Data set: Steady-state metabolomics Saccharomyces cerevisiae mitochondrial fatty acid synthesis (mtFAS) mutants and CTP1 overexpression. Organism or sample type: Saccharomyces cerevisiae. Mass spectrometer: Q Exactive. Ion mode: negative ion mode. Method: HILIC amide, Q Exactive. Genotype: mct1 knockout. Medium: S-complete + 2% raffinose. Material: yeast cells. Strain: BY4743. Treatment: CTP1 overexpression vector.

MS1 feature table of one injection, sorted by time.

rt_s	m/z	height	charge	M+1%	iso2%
130	618.308	3.1e6	-	-	-
131	83.025	1.1e7	-	-	-
131	554.346	8.4e6	-	-	-
131	537.330	7.2e6	1	32	-
131	82.030	4.7e6	-	-	-
132	147.068	6.3e6	-	-	-
133	110.976	3.1e6	-	-	-
133	407.220	1.5e7	1	25	-
133	590.277	1.2e7	1	26	-
133	554.310	7.6e6	1	33	10
133	558.331	6.6e6	1	29	-
133	943.580	6.1e6	1	51	22
133	519.320	5.3e6	1	36	-
133	528.286	4.3e6	1	27	42
133	122.036	4.8e6	-	-	-
133	568.325	3.8e6	1	23	-
134	82.954	5.9e6	-	-	-
134	509.300	4.1e6	-	-	-
134	299.140	3.6e6	-	-	-
135	110.976	4.3e6	-	-	-
135	526.315	5.3e6	1	26	-
135	357.155	4.7e6	-	-	-
137	83.025	1.2e7	1	4	-
137	150.067	8.3e6	-	-	-
137	82.030	4.2e6	-	-	-
138	340.140	7.6e6	-	-	-
138	343.140	6.0e6	-	-	-
138	110.976	5.7e6	-	-	-
138	82.030	4.6e6	-	-	-
139	273.089	7.3e6	1	18	-
139	162.068	7.6e6	-	-	-
139	135.057	3.8e6	-	-	-
139	134.073	3.6e6	-	-	-
139	110.036	3.2e6	-	-	-
139	83.025	1.7e7	-	-	-
139	108.057	4.5e6	-	-	-
141	82.030	7.2e6	-	-	-
141	110.036	5.1e6	-	-	-
141	107.038	3.9e6	-	-	-
142	150.067	1.1e7	-	-	-
142	82.030	6.5e6	-	-	-
142	138.068	4.1e6	-	-	-
143	105.046	1.6e7	1	9	-
143	124.052	1.5e7	-	-	-
143	146.073	1.0e7	-	-	-
143	156.057	8.9e6	1	11	-
143	123.057	8.2e6	1	10	-
143	115.030	5.7e6	-	-	-
143	119.062	4.8e6	-	-	-
143	174.067	4.8e6	-	-	-
143	201.078	4.6e6	-	-	-
143	158.073	4.6e6	-	-	-
143	81.046	4.0e6	-	-	-
144	144.057	1.4e7	-	-	-
144	173.083	7.9e6	-	-	-
144	96.057	7.2e6	-	-	-
144	185.083	6.7e6	1	12	-
144	82.030	6.3e6	-	-	-
144	81.046	3.5e6	-	-	-
144	197.083	3.3e6	-	-	-
144	90.010	1.6e7	-	-	-
144	134.895	7.3e6	-	-	-
144	155.037	6.8e6	-	-	-
146	106.045	4.7e6	-	-	-
147	133.052	1.6e7	-	-	-
147	107.025	9.9e6	-	-	-
147	150.067	6.8e6	-	-	-
147	107.038	6.7e6	-	-	-
147	106.038	6.0e6	-	-	-
147	141.021	5.2e6	-	-	-
147	130.046	3.7e6	-	-	-
147	121.028	3.4e6	-	-	-
148	131.045	3.2e6	-	-	-
150	106.037	3.4e6	-	-	-
151	255.233	4.1e6	-	-	-
151	82.030	4.7e6	-	-	-
151	228.089	3.4e6	-	-	-
151	201.089	3.2e6	-	-	-
151	251.105	3.0e6	-	-	-
151	132.021	4.3e6	-	-	-
151	118.005	3.6e6	-	-	-
151	185.047	3.5e6	-	-	-
151	102.010	3.2e6	-	-	-
151	104.026	4.4e6	-	-	-
152	82.030	3.0e6	-	-	-
153	146.036	1.8e7	1	7	-
153	213.089	1.8e7	1	12	-
153	116.026	1.6e7	1	9	-
153	89.015	1.3e7	1	6	13
153	184.063	1.2e7	-	-	-
153	225.089	1.2e7	1	12	-
153	158.047	1.2e7	1	5	-
153	182.047	1.2e7	1	8	-
153	196.063	1.0e7	1	12	-
153	211.074	9.9e6	-	-	-
153	159.031	9.2e6	1	9	-
153	169.052	8.3e6	-	-	-
153	170.047	8.2e6	-	-	-
153	149.047	8.2e6	1	10	-
153	143.037	8.0e6	-	-	-
153	147.031	8.0e6	-	-	-
153	237.089	7.8e6	-	-	-
153	117.021	7.3e6	-	-	-
153	223.074	6.2e6	-	-	-
153	141.021	6.0e6	-	-	-
153	238.085	5.5e6	-	-	-
153	200.058	5.4e6	-	-	-
153	199.074	5.4e6	-	-	-
153	188.058	5.2e6	-	-	-
153	146.047	4.9e6	-	-	-
153	264.100	4.7e6	1	14	-
153	135.032	4.6e6	-	-	-
153	158.036	4.6e6	-	-	-
153	187.074	4.3e6	-	-	-
153	181.052	4.1e6	-	-	-
153	250.085	3.9e6	-	-	-
153	197.058	3.9e6	-	-	-
153	279.111	3.7e6	-	-	-
153	144.044	3.6e6	-	-	-
153	212.058	3.5e6	-	-	-
153	144.021	3.3e6	-	-	-
153	249.089	3.1e6	-	-	-
153	252.100	7.8e6	1	16	-
153	266.116	3.4e6	-	-	-
153	229.084	3.3e6	1	16	-
153	160.063	3.1e6	-	-	-
153	120.021	8.6e6	-	-	-
155	450.263	9.2e6	-	-	-
155	552.331	3.7e6	-	-	-
155	255.233	3.6e6	-	-	-
155	134.047	3.6e6	-	-	-
156	96.960	1.6e7	-	-	-
156	106.045	5.1e6	-	-	-
156	82.030	3.4e6	-	-	-
156	101.000	3.2e6	-	-	-
158	144.021	3.5e6	-	-	-
158	134.060	4.9e6	-	-	-
158	106.037	4.6e6	-	-	-
158	238.085	3.4e6	-	-	-
158	116.026	1.5e7	-	-	-
158	122.036	1.5e7	-	-	-
158	155.037	1.3e7	-	-	-
158	158.047	8.8e6	1	8	-
158	159.031	8.0e6	1	6	-
158	182.047	8.0e6	-	-	-
158	196.063	7.6e6	-	-	-
158	143.037	7.5e6	-	-	-
158	106.045	6.7e6	-	-	-
158	117.021	6.6e6	-	-	-
158	170.047	6.3e6	1	8	-
158	108.021	5.6e6	-	-	-
158	141.021	4.6e6	-	-	-
158	132.021	3.8e6	-	-	-
158	148.063	3.8e6	-	-	-
158	146.047	3.7e6	-	-	-
158	118.005	3.3e6	-	-	-
158	197.058	3.2e6	-	-	-
159	97.005	4.8e6	-	-	-
160	354.088	1.7e7	1	23	-
160	134.047	5.5e6	-	-	-
160	315.100	4.9e6	1	16	-
160	255.233	3.3e6	1	19	-
160	116.929	1.6e7	-	-	-
160	149.061	4.7e6	-	-	-
161	165.056	5.5e6	-	-	-
161	99.020	5.9e6	-	-	-
162	133.052	1.0e7	-	-	-
162	479.160	3.7e6	1	25	-
163	315.254	6.2e6	1	22	-
163	131.072	5.3e6	-	-	-
163	87.009	7.3e6	-	-	-
163	121.030	3.1e6	-	-	-
163	241.073	1.5e7	1	12	-
163	116.051	3.8e6	-	-	-
163	517.257	3.3e6	1	24	-
164	121.028	3.4e6	-	-	-
164	146.036	1.4e7	1	8	-
164	92.026	1.4e7	1	5	-
164	122.036	1.3e7	-	-	-
164	106.045	7.1e6	-	-	-
164	120.021	6.4e6	-	-	-
164	141.021	5.4e6	-	-	-
164	111.020	3.7e6	-	-	-
164	82.030	3.6e6	-	-	-
164	106.046	3.4e6	-	-	-
164	118.005	3.4e6	-	-	-
164	102.010	3.3e6	-	-	-
165	291.100	7.7e6	1	15	-
165	134.047	1.1e7	-	-	-
165	101.025	4.7e6	-	-	-
165	277.123	4.5e6	-	-	-
165	136.892	4.2e6	-	-	-
165	134.895	1.4e7	-	-	-
166	227.105	4.2e6	-	-	-
166	251.105	3.4e6	-	-	-
166	274.093	4.8e6	-	-	-
166	340.140	1.5e7	1	21	-
166	343.140	1.1e7	-	-	-
166	552.331	1.1e7	1	26	-
166	357.155	1.1e7	1	19	-
